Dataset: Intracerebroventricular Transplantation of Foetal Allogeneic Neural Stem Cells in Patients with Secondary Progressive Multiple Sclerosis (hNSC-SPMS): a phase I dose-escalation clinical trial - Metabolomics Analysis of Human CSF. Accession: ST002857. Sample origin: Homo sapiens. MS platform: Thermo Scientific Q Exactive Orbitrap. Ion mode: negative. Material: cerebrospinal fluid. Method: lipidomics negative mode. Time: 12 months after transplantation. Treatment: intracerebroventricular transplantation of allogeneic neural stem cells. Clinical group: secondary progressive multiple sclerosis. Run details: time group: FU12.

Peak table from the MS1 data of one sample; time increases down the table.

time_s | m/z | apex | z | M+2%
54 | 234.8719 | 1.2e4 | - | -
54 | 134.0600 | 1.0e4 | - | -
54 | 182.1178 | 9.7e3 | - | -
54 | 225.1857 | 9.5e3 | - | -
54 | 247.1451 | 9.5e3 | - | -
54 | 274.1314 | 7.6e3 | - | -
54 | 253.1195 | 8.7e3 | - | -
54 | 213.0777 | 7.2e3 | - | -
55 | 293.1762 | 1.4e4 | - | -
55 | 303.1465 | 8.6e3 | - | -
55 | 291.1829 | 6.9e3 | - | -
55 | 209.1039 | 9.4e3 | - | -
55 | 200.1733 | 9.2e3 | - | -
55 | 252.1718 | 8.4e3 | - | -
55 | 257.1405 | 8.4e3 | - | -
55 | 201.1239 | 9.3e3 | - | -
55 | 164.0900 | 8.7e3 | - | -
55 | 238.8916 | 8.7e3 | - | -
56 | 153.1023 | 8.5e4 | - | -
56 | 154.0863 | 4.8e4 | - | -
56 | 524.1354 | 8.1e3 | - | -
56 | 146.0349 | 7.9e3 | - | -
56 | 134.0712 | 1.2e4 | - | -
56 | 170.0715 | 1.0e4 | - | -
56 | 218.9988 | 8.8e3 | - | -
56 | 226.1084 | 8.1e3 | - | -
56 | 186.0774 | 7.4e3 | - | -
57 | 183.1020 | 9.2e3 | - | -
57 | 184.1166 | 9.9e3 | - | -
57 | 240.8706 | 1.9e4 | - | -
58 | 237.0438 | 7.9e3 | - | -
59 | 308.1981 | 1.1e4 | - | -
59 | 213.0777 | 7.1e3 | - | -
59 | 322.1775 | 1.5e4 | - | -
59 | 277.1559 | 9.1e3 | - | -
59 | 134.0599 | 7.8e3 | - | -
59 | 225.1857 | 7.7e3 | - | -
59 | 187.0618 | 7.4e3 | - | -
59 | 182.1009 | 7.2e3 | - | -
59 | 212.0929 | 7.1e3 | - | -
60 | 143.0451 | 6.6e4 | - | -
60 | 236.8703 | 9.3e3 | - | -
60 | 222.0882 | 7.5e3 | - | -
60 | 297.1823 | 7.3e3 | - | -
60 | 223.1335 | 2.5e4 | - | -
60 | 230.1299 | 8.8e3 | - | -
60 | 163.0504 | 8.5e3 | - | -
60 | 270.1822 | 7.7e3 | - | -
61 | 318.9953 | 7.7e3 | - | -
61 | 307.1777 | 7.7e3 | - | -
61 | 148.0869 | 7.4e3 | - | -
61 | 195.1384 | 1.4e4 | - | -
61 | 399.0400 | 1.0e4 | - | -
61 | 199.0977 | 8.3e3 | - | -
62 | 377.0584 | 1.8e4 | - | -
62 | 224.1287 | 1.5e4 | - | -
62 | 255.0547 | 1.2e4 | - | -
62 | 229.1190 | 8.0e3 | - | -
62 | 226.9867 | 3.6e4 | - | -
62 | 238.9896 | 1.1e4 | - | -
62 | 154.1057 | 1.0e4 | - | -
62 | 271.2281 | 9.2e3 | - | -
62 | 375.0246 | 9.2e3 | - | -
62 | 189.9789 | 9.1e3 | - | -
62 | 261.1452 | 8.7e3 | - | -
62 | 242.1510 | 8.2e3 | - | -
62 | 204.1235 | 7.4e3 | - | -
63 | 212.0747 | 7.7e3 | - | -
64 | 327.1928 | 9.7e3 | - | -
64 | 232.1552 | 8.2e3 | - | -
64 | 299.1513 | 1.0e4 | - | -
64 | 288.1819 | 9.1e3 | - | -
65 | 146.9649 | 4.3e4 | - | -
65 | 344.0388 | 1.8e4 | - | -
65 | 167.1180 | 1.4e4 | - | -
65 | 178.0867 | 1.3e4 | - | -
65 | 300.0438 | 1.3e4 | - | -
65 | 197.1540 | 9.2e3 | - | -
66 | 138.0549 | 3.2e4 | - | -
66 | 245.1405 | 1.7e4 | - | -
66 | 128.0340 | 9.2e3 | - | -
66 | 238.6717 | 9.1e4 | - | -
66 | 223.6763 | 4.4e4 | - | -
66 | 299.0511 | 1.8e4 | - | -
66 | 436.2061 | 1.8e4 | - | -
66 | 212.1402 | 1.7e4 | - | -
66 | 403.0528 | 1.6e4 | - | -
66 | 139.0502 | 1.6e4 | - | -
66 | 301.1441 | 1.5e4 | - | -
66 | 466.1120 | 1.3e4 | - | -
66 | 126.9036 | 1.0e4 | - | -
66 | 238.6766 | 9.9e4 | - | -
66 | 167.0817 | 7.1e4 | - | -
66 | 186.1128 | 3.8e4 | - | -
66 | 150.0549 | 2.7e4 | - | -
66 | 216.1138 | 2.4e4 | - | -
66 | 133.0396 | 2.2e4 | - | -
66 | 238.9566 | 2.0e4 | - | -
66 | 201.9037 | 1.7e4 | - | -
66 | 281.2489 | 1.5e4 | - | -
66 | 191.1281 | 1.4e4 | - | -
66 | 174.9537 | 1.2e4 | - | -
67 | 157.1224 | 1.1e5 | 1 | -
67 | 149.0709 | 1.0e5 | - | -
67 | 261.0415 | 7.4e4 | - | -
67 | 222.9365 | 6.7e4 | - | -
67 | 179.0818 | 5.6e4 | - | -
67 | 146.9648 | 5.4e4 | - | -
67 | 242.0383 | 3.9e4 | - | -
67 | 275.1142 | 3.5e4 | - | -
67 | 194.9051 | 3.4e4 | - | -
67 | 253.2170 | 2.9e4 | - | -
67 | 236.1041 | 2.3e4 | - | -
67 | 238.1197 | 2.1e4 | - | -
67 | 384.9502 | 2.0e4 | - | -
67 | 239.1638 | 1.9e4 | - | -
67 | 131.0352 | 1.8e4 | - | -
67 | 192.1019 | 1.7e4 | - | -
67 | 166.0613 | 1.6e4 | - | -
67 | 238.8702 | 1.6e4 | - | -
67 | 184.0094 | 1.6e4 | - | -
67 | 160.0870 | 1.5e4 | - | -
67 | 157.0609 | 1.5e4 | - | -
67 | 130.0861 | 1.5e4 | - | -
67 | 398.9442 | 1.5e4 | - | -
67 | 160.0970 | 1.4e4 | - | -
67 | 129.0544 | 1.2e4 | - | -
67 | 150.0662 | 1.0e5 | - | -
67 | 163.0867 | 8.0e4 | - | -
67 | 322.0510 | 3.1e4 | - | -
67 | 185.0924 | 2.2e4 | - | -
67 | 198.1241 | 2.1e4 | - | -
67 | 143.9903 | 1.9e4 | - | -
67 | 235.9785 | 1.9e4 | - | -
67 | 202.9028 | 1.8e4 | - | -
67 | 127.0500 | 1.6e4 | - | -
67 | 138.0742 | 1.3e4 | - | -
67 | 165.0853 | 1.1e4 | - | -
67 | 134.0459 | 9.5e3 | - | -
68 | 153.1022 | 8.4e4 | - | -
68 | 400.9447 | 2.6e4 | - | -
68 | 253.1555 | 2.5e4 | - | -
68 | 187.0869 | 2.5e4 | - | -
68 | 174.1127 | 2.4e4 | - | -
68 | 134.0599 | 1.4e4 | - | -
68 | 296.1616 | 1.2e4 | - | -
68 | 151.0602 | 1.2e4 | - | -
68 | 146.0599 | 1.1e4 | - | -
69 | 280.1666 | 2.4e4 | - | -
69 | 165.0772 | 1.4e4 | - | -
69 | 161.0446 | 5.3e4 | - | -
69 | 179.0929 | 2.6e4 | - | -
69 | 158.0813 | 2.4e4 | - | -
69 | 308.1618 | 2.1e4 | - | -
69 | 187.0974 | 1.2e4 | - | -
69 | 341.2077 | 1.1e4 | - | -
69 | 360.0172 | 1.1e4 | - | -
69 | 222.3174 | 1.9e4 | - | -
69 | 397.9448 | 1.6e4 | - | -
69 | 173.0922 | 1.3e4 | - | -
69 | 172.1414 | 1.1e4 | - | -
69 | 162.0186 | 1.0e4 | - | -
69 | 132.9221 | 7.2e3 | - | -
70 | 197.0927 | 3.8e4 | - | -
70 | 174.9537 | 1.3e4 | - | -
70 | 241.1808 | 3.5e4 | - | -
70 | 219.1134 | 2.8e4 | - | -
70 | 508.1215 | 1.8e4 | - | -
70 | 238.9900 | 1.6e4 | - | -
70 | 133.0759 | 1.4e4 | - | -
70 | 188.0094 | 1.1e4 | - | -
70 | 177.1025 | 3.8e4 | - | -
70 | 210.1243 | 3.8e4 | - | -
70 | 300.0438 | 2.4e4 | - | -
70 | 177.0661 | 2.3e4 | - | -
70 | 257.1509 | 2.2e4 | - | -
70 | 240.8701 | 2.0e4 | - | -
70 | 447.0343 | 1.7e4 | - | -
70 | 206.1291 | 1.5e4 | - | -
70 | 263.1401 | 1.4e4 | - | -
70 | 179.0703 | 1.3e4 | - | -
70 | 201.0774 | 9.8e3 | - | -
71 | 153.1022 | 8.6e4 | 1 | -
71 | 143.0451 | 6.5e4 | - | -
71 | 172.0970 | 3.1e4 | - | -
71 | 270.1463 | 2.2e4 | - | -
71 | 264.1716 | 2.1e4 | - | -
71 | 289.1667 | 1.7e4 | - | -
71 | 212.0749 | 1.6e4 | - | -
71 | 196.1336 | 1.2e4 | - | -
71 | 178.0866 | 1.2e4 | - | -
71 | 159.9381 | 8.6e3 | - | -
71 | 174.9916 | 3.9e4 | - | -
71 | 225.1599 | 2.1e4 | - | -
71 | 174.0011 | 1.8e4 | - | -
71 | 168.0018 | 1.5e4 | - | -
71 | 189.1239 | 1.2e4 | - | -
72 | 141.0658 | 2.9e4 | - | -
72 | 154.0499 | 1.7e4 | - | -
72 | 200.9031 | 1.4e4 | - | -
72 | 212.1403 | 1.4e4 | - | -
72 | 179.0559 | 1.4e4 | - | -
72 | 206.9056 | 1.2e4 | - | -
72 | 248.5810 | 1.2e4 | - | -
72 | 164.0819 | 8.5e4 | - | -
72 | 197.1290 | 4.2e4 | - | -
72 | 175.0869 | 3.2e4 | - | -
72 | 301.0055 | 2.9e4 | - | -
72 | 238.1558 | 2.3e4 | - | -
72 | 228.1236 | 2.1e4 | - | -
72 | 268.1665 | 1.9e4 | - | -
72 | 258.1242 | 1.4e4 | - | -
72 | 524.1354 | 1.3e4 | - | -
72 | 217.0985 | 1.1e4 | - | -
73 | 277.1310 | 8.2e3 | - | -
73 | 344.0387 | 2.3e4 | - | -
73 | 447.0819 | 1.8e4 | - | -
73 | 595.1216 | 1.5e4 | - | -
73 | 259.1197 | 1.2e4 | - | -
73 | 189.9785 | 1.1e4 | - | -
73 | 282.1465 | 9.3e3 | - | -
73 | 159.1015 | 9.2e3 | - | -
73 | 267.1713 | 2.5e4 | - | -
73 | 251.1401 | 1.9e4 | - | -
73 | 284.0304 | 1.7e4 | - | -
73 | 200.1731 | 1.7e4 | - | -
73 | 344.9986 | 1.1e4 | - | -
73 | 138.0661 | 1.1e4 | - | -
73 | 302.1616 | 1.0e4 | - | -
73 | 218.1290 | 1.0e4 | - | -
74 | 159.0139 | 3.1e4 | - | -
74 | 231.1340 | 2.0e4 | - | -
74 | 255.1717 | 1.6e4 | - | -
74 | 282.1826 | 1.5e4 | - | -
74 | 176.0918 | 1.4e4 | - | -
74 | 170.0926 | 1.3e4 | - | -
74 | 199.0975 | 1.2e4 | - | -
74 | 245.1294 | 1.1e4 | - | -
74 | 193.0977 | 5.5e4 | - | -
74 | 310.1775 | 1.6e4 | - | -
74 | 226.1559 | 1.3e4 | - | -
74 | 277.1560 | 1.2e4 | - | -
74 | 270.2152 | 1.0e4 | - | -
74 | 295.1664 | 1.0e4 | - | -
74 | 317.9765 | 8.2e3 | - | -
74 | 200.0925 | 8.0e3 | - | -
75 | 276.1715 | 1.6e4 | - | -
75 | 329.0212 | 1.3e4 | - | -
75 | 254.1510 | 1.3e4 | - | -
75 | 324.1934 | 1.0e4 | - | -
75 | 163.0503 | 9.6e3 | - | -
75 | 165.0771 | 9.1e3 | - | -
75 | 146.0234 | 7.7e3 | - | -
75 | 132.9222 | 7.1e3 | - | -
76 | 228.2049 | 2.4e4 | - | -
76 | 252.1347 | 2.0e4 | - | -
76 | 235.9782 | 1.8e4 | - | -
76 | 195.1383 | 1.5e4 | - | -
76 | 308.1982 | 1.4e4 | - | -
76 | 194.9814 | 1.0e4 | - | -
76 | 315.1919 | 1.0e4 | - | -
76 | 160.9345 | 1.9e4 | - | -
76 | 522.0833 | 1.2e4 | - | -
76 | 301.1440 | 1.1e4 | - | -
76 | 204.0775 | 1.0e4 | - | -
76 | 499.0900 | 1.7e4 | - | -
76 | 257.2385 | 1.1e4 | - | -
76 | 185.0821 | 1.0e4 | - | -
76 | 186.0662 | 8.7e3 | - | -
77 | 153.1022 | 9.7e4 | - | -
77 | 140.0705 | 8.3e4 | - | -
77 | 143.0451 | 5.9e4 | - | -
77 | 255.1349 | 3.3e4 | - | -
77 | 135.0552 | 2.8e4 | - | -
77 | 269.0134 | 1.7e4 | - | -
77 | 322.1774 | 1.5e4 | - | -
77 | 294.1824 | 1.4e4 | - | -
77 | 240.1356 | 1.3e4 | - | -
77 | 185.1285 | 1.3e4 | - | -
77 | 177.9675 | 1.2e4 | - | -
77 | 158.0352 | 1.1e4 | - | -
77 | 145.0971 | 1.0e4 | - | -
77 | 187.0090 | 8.2e4 | - | -
77 | 227.0037 | 2.7e4 | - | -
77 | 195.0773 | 1.9e4 | - | -
77 | 221.1039 | 1.8e4 | - | -
77 | 194.0815 | 1.5e4 | - | -
77 | 746.1376 | 1.4e4 | - | -
77 | 218.9986 | 1.2e4 | - | -
77 | 171.0767 | 1.1e4 | - | -
77 | 466.1118 | 9.8e3 | - | -
77 | 221.1291 | 5.0e4 | - | -
77 | 279.1718 | 2.0e4 | - | -
77 | 249.1239 | 1.6e4 | - | -
77 | 201.3225 | 1.5e4 | - | -
77 | 360.0170 | 1.2e4 | - | -
77 | 344.9989 | 1.2e4 | - | -
77 | 198.0590 | 1.1e4 | - | -
78 | 202.0289 | 6.0e4 | - | -
78 | 233.1292 | 2.6e4 | - | -
78 | 183.0767 | 2.3e4 | - | -
78 | 214.1444 | 2.2e4 | - | -
78 | 281.1873 | 1.7e4 | - | -
78 | 284.1696 | 1.7e4 | - | -
78 | 200.0820 | 1.5e4 | - | -
78 | 184.1167 | 1.3e4 | - | -
78 | 159.1015 | 1.2e4 | - | -
78 | 229.1560 | 1.1e4 | - | -
78 | 146.9648 | 5.9e4 | - | -
78 | 148.0757 | 5.1e4 | - | -
78 | 151.0865 | 5.0e4 | - | -
78 | 211.1447 | 4.4e4 | - | -
78 | 212.1287 | 3.7e4 | - | -
78 | 175.1332 | 1.3e4 | - | -
78 | 170.0927 | 1.2e4 | - | -
78 | 194.1296 | 1.2e4 | - | -
78 | 165.0853 | 8.8e3 | - | -
79 | 205.0976 | 3.2e4 | - | -
79 | 238.1198 | 2.0e4 | - | -
79 | 156.0656 | 1.9e4 | - | -
79 | 242.2209 | 1.8e4 | - | -
79 | 140.0818 | 1.8e4 | - | -
79 | 299.0510 | 1.7e4 | - | -
79 | 226.1196 | 1.6e4 | - | -
79 | 131.0351 | 1.2e4 | - | -
79 | 179.0559 | 1.2e4 | - | -
79 | 138.0741 | 9.0e3 | - | -
79 | 181.0975 | 8.4e4 | - | -
79 | 227.1652 | 2.9e4 | - | -
79 | 226.1440 | 2.6e4 | - | -
79 | 199.1083 | 2.1e4 | - | -
79 | 281.1511 | 1.9e4 | - | -
79 | 202.1077 | 1.7e4 | - | -
79 | 146.0812 | 1.3e4 | - | -
79 | 400.9987 | 1.1e4 | - | -
79 | 195.1133 | 6.9e4 | - | -
79 | 187.0976 | 1.0e4 | - | -
80 | 149.0709 | 8.0e4 | - | -
80 | 143.0451 | 7.2e4 | - | -
80 | 223.1219 | 6.4e4 | - | -
80 | 269.2486 | 4.2e4 | - | -
80 | 184.0972 | 3.7e4 | - | -
80 | 201.0614 | 2.8e4 | - | -
80 | 297.2438 | 2.4e4 | - | -
80 | 239.1641 | 2.3e4 | - | -
80 | 142.0862 | 1.9e4 | - | -
80 | 284.0302 | 1.5e4 | - | -
80 | 173.0817 | 1.1e4 | - | -
80 | 172.0873 | 8.3e3 | - | -
80 | 447.1340 | 5.6e4 | - | -
80 | 135.0440 | 1.8e4 | - | -
80 | 191.1181 | 1.5e4 | - | -
80 | 169.0859 | 1.3e4 | - | -
80 | 195.1384 | 9.8e3 | - | -
81 | 162.8924 | 4.7e4 | - | -
81 | 223.6770 | 4.6e4 | - | -
81 | 375.0245 | 2.9e4 | - | -
81 | 255.0548 | 2.5e4 | - | -
81 | 218.9986 | 1.4e4 | - | -
81 | 145.0857 | 8.3e3 | - | -
81 | 223.1328 | 5.3e4 | - | -
81 | 157.0346 | 3.9e4 | - | -
81 | 224.6714 | 3.3e4 | - | -
81 | 308.1618 | 2.1e4 | - | -
81 | 301.1444 | 1.9e4 | - | -
81 | 355.0005 | 1.7e4 | - | -
81 | 320.0331 | 1.7e4 | - | -
81 | 183.1379 | 1.3e4 | - | -
81 | 176.9592 | 1.1e4 | - | -
81 | 150.0742 | 7.9e3 | - | -
82 | 236.9919 | 8.8e4 | - | -
82 | 447.0644 | 2.9e4 | - | -
82 | 196.0972 | 2.6e4 | - | -
82 | 222.3181 | 1.7e4 | - | -
82 | 185.0817 | 1.5e4 | - | -
82 | 189.1239 | 1.5e4 | - | -
82 | 147.0664 | 1.2e4 | - | -
82 | 137.0708 | 1.0e5 | - | -
82 | 226.9867 | 6.9e4 | - | -
82 | 145.0759 | 2.0e4 | - | -
82 | 289.1665 | 1.8e4 | - | -
82 | 245.1509 | 1.8e4 | - | -
82 | 194.1177 | 1.4e4 | - | -
82 | 160.0507 | 1.3e4 | - | -
82 | 140.0705 | 8.5e4 | - | -
82 | 153.1022 | 8.1e4 | - | -
82 | 171.1382 | 6.6e4 | - | -
82 | 248.0793 | 4.7e4 | - | -
82 | 377.0581 | 4.7e4 | - | -
82 | 287.1517 | 2.0e4 | - | -
82 | 222.9384 | 2.0e4 | - | -
82 | 249.1349 | 1.9e4 | - | -
82 | 282.9947 | 1.7e4 | - | -
82 | 201.3222 | 1.6e4 | - | -
82 | 158.1256 | 1.6e4 | - | -
82 | 283.0490 | 1.5e4 | - | -
82 | 400.9447 | 1.3e4 | - | -
82 | 176.0918 | 9.7e3 | - | -
82 | 159.1014 | 9.3e3 | - | -
83 | 399.0403 | 1.9e4 | - | -
